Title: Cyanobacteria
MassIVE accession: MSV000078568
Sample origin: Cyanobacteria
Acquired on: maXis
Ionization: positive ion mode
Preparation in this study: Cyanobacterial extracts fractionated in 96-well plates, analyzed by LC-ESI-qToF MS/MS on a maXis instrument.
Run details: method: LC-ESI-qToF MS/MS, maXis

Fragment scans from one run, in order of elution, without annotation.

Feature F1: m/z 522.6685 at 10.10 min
strong (>30%): 216.936 252.879 270.317 292.231 320.867 430.906 468.077 487.893 518.631 519.370 519.805 520.364 520.579 521.158

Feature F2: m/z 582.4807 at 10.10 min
strong (>30%): 173.018 240.974 256.266 272.695 273.066 312.268 325.241 362.933 388.290 414.266 443.874 516.349 561.445 579.352

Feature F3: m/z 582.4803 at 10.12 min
strong (>30%): 158.966 226.953 243.942 251.204 268.965 294.966 301.226 306.899 551.326 551.363 561.451 579.278 579.351 579.923

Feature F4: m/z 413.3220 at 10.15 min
strong (>30%): 109.104 158.966 193.157 265.961 281.029 297.171 301.139 303.149 316.271 349.178 381.252 409.009 410.470 411.473

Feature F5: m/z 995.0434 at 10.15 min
strong (>30%): 522.596 523.601
medium (5-30%): 271.202 294.939 311.076 524.603 719.830 864.765
weak (<5%): 359.218 451.411 476.354 524.731 864.819 949.286

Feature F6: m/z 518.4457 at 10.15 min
strong (>30%): 305.133 361.194 417.260 473.318 474.321
medium (5-30%): 173.133 177.115 238.958 249.066 270.319 317.121 361.322 400.267 515.345

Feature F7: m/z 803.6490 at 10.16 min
strong (>30%): 413.266
medium (5-30%): 129.990 159.114 226.951 262.729 301.147 313.175 315.186 362.930 399.244 414.266 469.292 495.301 497.297

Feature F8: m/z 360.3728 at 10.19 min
strong (>30%): 123.965 158.963 172.916 184.884 209.062 226.957 237.137 267.267 294.180 294.931 297.160 326.175 358.231

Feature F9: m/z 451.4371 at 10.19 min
strong (>30%): 124.942 228.228 254.142 315.118 411.266 413.264 436.227 448.275 449.194
medium (5-30%): 184.887 256.269 361.276 381.325 385.030

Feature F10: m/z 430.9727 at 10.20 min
strong (>30%): 109.100 226.950
medium (5-30%): 110.111 158.001 184.894 191.091 257.893 267.268 311.295 339.678 393.373 415.250 428.738 429.309

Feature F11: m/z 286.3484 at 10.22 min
strong (>30%): 284.294
medium (5-30%): 55.978 145.015 173.097 203.032 217.103 227.142 243.893 245.113 269.259 282.228 284.248 284.333

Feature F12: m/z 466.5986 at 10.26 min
strong (>30%): 214.119 226.952 232.126 242.292 285.809 294.221 323.016 427.278 427.313 428.283 457.311 463.279 463.307 464.308

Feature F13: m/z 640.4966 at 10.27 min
strong (>30%): 175.917 186.998 189.039 226.951 243.942 310.900 312.305 378.327 469.218 541.848 553.303 582.792 619.380 637.338

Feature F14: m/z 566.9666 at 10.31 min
strong (>30%): 158.964 226.949 362.926
medium (5-30%): 243.179 253.268 264.271 296.951 298.858 311.259 430.910 445.024 533.327 548.534 565.370

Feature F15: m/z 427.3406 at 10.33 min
strong (>30%): 226.953 425.485
medium (5-30%): 109.100 124.058 133.098 158.965 294.942 294.969 343.267 357.191 388.741 410.289 424.486 425.364

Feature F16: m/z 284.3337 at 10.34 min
strong (>30%): 113.056 115.960 116.974 159.999 172.095 196.203 200.195 233.897 239.152

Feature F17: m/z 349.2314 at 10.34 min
strong (>30%): 331.132 346.156 347.131 347.159 347.220 347.264 347.346

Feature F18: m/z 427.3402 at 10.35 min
strong (>30%): 226.951
medium (5-30%): 95.939 158.965 173.133 273.293 301.143 325.830 360.316 362.935 385.307 400.728 424.486 425.307 425.482

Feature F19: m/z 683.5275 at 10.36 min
strong (>30%): 158.965 169.122 184.889 195.070 220.937 227.958 279.194 341.132 347.179 348.329 385.913 579.449 667.869 680.409

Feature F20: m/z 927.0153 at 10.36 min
strong (>30%): 522.596 523.598
medium (5-30%): 158.962 226.949 319.909 406.910 430.916 480.540 519.288 522.790 566.876 720.854 754.710 923.009

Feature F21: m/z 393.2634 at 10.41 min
strong (>30%): 149.025 246.173 261.157 346.857 349.181 391.110 391.198

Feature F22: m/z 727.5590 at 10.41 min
strong (>30%): 119.090 147.126 158.971 252.872 320.861 358.234 387.173 444.999 522.608 561.285 605.371 685.433 704.974 724.583

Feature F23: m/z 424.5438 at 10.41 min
strong (>30%): 123.113 144.007 269.902 367.186 389.306 422.201 422.238

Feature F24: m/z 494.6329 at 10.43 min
strong (>30%): 158.963 226.951 270.324 319.300 427.284 428.279 452.478 460.803 479.403 492.550
medium (5-30%): 128.152 203.061 218.927 293.989

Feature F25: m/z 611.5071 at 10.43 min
strong (>30%): 175.132 226.957 229.957 239.103 255.989 272.192 282.315 383.279 474.943 548.344 574.350 608.921 609.361 609.398

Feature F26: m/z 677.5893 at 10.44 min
strong (>30%): 119.021 158.965 207.139 226.945 271.079 294.952 362.931 519.928 613.339 675.689
medium (5-30%): 189.094 337.119 642.453 662.486

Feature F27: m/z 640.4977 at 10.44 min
strong (>30%): 188.069 226.952 227.195 237.236 311.290 363.140 432.957 438.912 469.753 494.558 515.915 553.299 573.318 617.402

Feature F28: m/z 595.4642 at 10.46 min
strong (>30%): 184.885 218.939 238.904 265.257 320.861 362.923 388.854 439.337 509.288 525.288 526.306 592.669 592.857 593.348

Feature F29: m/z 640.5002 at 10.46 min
strong (>30%): 129.990 226.949 257.146 306.899 437.778 443.916 569.305 570.326 573.220 576.335 605.405 611.417 637.383 638.721

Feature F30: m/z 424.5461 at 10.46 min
strong (>30%): 220.748 226.949 341.195 357.162 357.899 385.284 386.249 416.135 419.010

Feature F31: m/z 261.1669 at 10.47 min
strong (>30%): 160.069 209.203 217.041 259.083 259.149 259.283
medium (5-30%): 203.046 218.159 222.977 242.884 259.111

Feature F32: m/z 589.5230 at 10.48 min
strong (>30%): 136.116 165.096 173.075 184.890 187.924 188.063 203.909 215.087 276.934 299.188 441.257 525.296 545.570 554.865

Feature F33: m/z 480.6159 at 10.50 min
strong (>30%): 441.296
medium (5-30%): 188.107 208.139 214.247 248.144 267.963 270.317 311.202 314.186 362.931 369.224 414.280 442.304 475.674

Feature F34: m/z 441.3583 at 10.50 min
strong (>30%): 158.961 200.097 236.892 298.349 304.974 315.111 315.157 345.209 352.685 401.760 439.248 439.278 439.479 439.508

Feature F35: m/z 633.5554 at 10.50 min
strong (>30%): 158.960 226.951 362.929 430.912
medium (5-30%): 127.147 156.083 243.136 252.872 482.362 498.895 560.908 568.787 569.314 630.297

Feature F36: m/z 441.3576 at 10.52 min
strong (>30%): 129.985 158.958 228.947 238.906 256.266 275.109 308.894 315.153 316.182 362.938 363.060 380.451 439.174 439.278

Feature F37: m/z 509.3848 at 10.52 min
strong (>30%): 226.955 318.786 441.300 507.330
medium (5-30%): 246.070 254.284 260.883 294.952 303.905 306.898 442.302 443.302 507.809 509.391

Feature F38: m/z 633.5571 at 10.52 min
strong (>30%): 158.962 226.952 362.925 430.912
medium (5-30%): 149.022 213.072 213.107 230.111 441.224 498.900 507.324 566.895 569.300 595.919

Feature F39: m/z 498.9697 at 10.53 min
strong (>30%): 226.951
medium (5-30%): 90.976 158.966 318.867 320.869 362.925 435.894 453.487 455.224 457.283 495.574 495.828 496.574 497.338

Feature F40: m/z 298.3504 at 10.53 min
strong (>30%): 144.895 159.016 184.889 212.764 213.049 251.144 258.280 265.260 280.295 283.173 283.248 296.142

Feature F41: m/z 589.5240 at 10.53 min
strong (>30%): 136.116 158.964 173.079 183.073 184.893 199.096 252.876 320.858 377.191 388.858 522.442 573.389 578.903 587.390

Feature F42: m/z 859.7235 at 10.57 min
strong (>30%): 441.297 442.301
medium (5-30%): 443.302
weak (<5%): 139.076 226.948 238.912 315.164 426.884 439.286 440.293 441.193 482.314 522.595 723.138

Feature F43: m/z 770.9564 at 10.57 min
strong (>30%): 158.965 226.951 430.916
medium (5-30%): 109.098 227.144 295.980 362.929 497.922 498.902 566.885 634.878 741.479 768.429 768.516

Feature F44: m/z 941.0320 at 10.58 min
strong (>30%): 522.596 523.598
medium (5-30%): 158.963 226.951 265.961 430.921 522.704 524.600 525.396
weak (<5%): 362.919 464.999 524.371 883.316 937.104

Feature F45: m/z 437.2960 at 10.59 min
strong (>30%): 80.095 107.966 150.027 184.892 252.878 276.120 301.084 320.859 350.178 355.152 371.160 372.186 435.176 435.225

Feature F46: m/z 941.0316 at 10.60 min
strong (>30%): 522.596 523.600
medium (5-30%): 158.963 226.951 430.910 498.898 524.600 770.864
weak (<5%): 276.908 442.301 468.899 469.939 672.135 741.875

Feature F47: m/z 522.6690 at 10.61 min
strong (>30%): 108.080 184.890 270.316 441.295 442.313 519.313 520.576
medium (5-30%): 310.848 318.870 320.963 388.847 441.337 485.795 520.822

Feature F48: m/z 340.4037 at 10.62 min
strong (>30%): 135.006 136.019 184.889 190.811 224.895 271.127 320.336 336.418 338.337

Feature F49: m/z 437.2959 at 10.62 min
strong (>30%): 170.998 184.906 211.029 233.113 300.967 301.181 315.158 320.858 369.156 371.235 376.055 379.920 434.286 435.346

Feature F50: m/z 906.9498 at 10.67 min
strong (>30%): 226.951
medium (5-30%): 158.963 228.959 294.934 362.928 430.914 492.543 494.562 566.884 634.881 702.861 770.840 903.561 904.555

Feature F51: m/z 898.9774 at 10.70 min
strong (>30%): 480.549 481.553
medium (5-30%): 158.968 226.953 261.214 407.002 430.914 441.292 444.305 477.504 482.548 483.304 767.805 831.717

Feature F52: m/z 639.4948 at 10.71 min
strong (>30%): 226.949 354.377 364.931 388.917 439.124 475.303 487.831 498.906 538.615 570.319 575.485 606.399 636.474 636.580

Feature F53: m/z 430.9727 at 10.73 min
strong (>30%): 226.952
medium (5-30%): 158.965 184.887 294.938 362.926 365.377 411.225 415.253 428.728 429.182 429.280 429.318
weak (<5%): 187.055 367.106

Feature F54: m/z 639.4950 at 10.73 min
strong (>30%): 158.961 185.889 221.082 226.953 283.262 331.175 362.927 375.253 436.877 441.305 569.320 632.104 636.438 637.352

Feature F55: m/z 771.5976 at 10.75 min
strong (>30%): 226.950 430.915 498.901 566.891
medium (5-30%): 186.128 288.918 362.926 493.283 519.289 567.897 569.263 634.874 707.469 767.524

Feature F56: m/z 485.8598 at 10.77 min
strong (>30%): 441.301 442.301
medium (5-30%): 107.966 133.094 158.966 226.951 257.204 316.161 349.196 443.294 449.375 471.795 482.550 483.542

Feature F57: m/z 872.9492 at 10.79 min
strong (>30%): 441.299 455.314 456.322
medium (5-30%): 226.953 401.939 442.298 443.307 453.298 457.270 458.271 459.267 634.881 741.878 869.573

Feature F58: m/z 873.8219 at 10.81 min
strong (>30%): 226.949 441.294 455.312 456.312 457.264
medium (5-30%): 90.972 294.935 350.219 362.924 376.294 442.297 453.303 454.295 457.326

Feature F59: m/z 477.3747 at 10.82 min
strong (>30%): 226.946 256.300 270.985 343.212 372.163 373.204 388.925 431.241 441.292 444.805 459.279 474.830 475.134 475.290

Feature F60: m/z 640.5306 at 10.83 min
strong (>30%): 185.133 189.053 200.956 226.951 283.261 430.911 637.976 638.463 638.971
medium (5-30%): 129.992 184.903 225.113 404.926 629.961
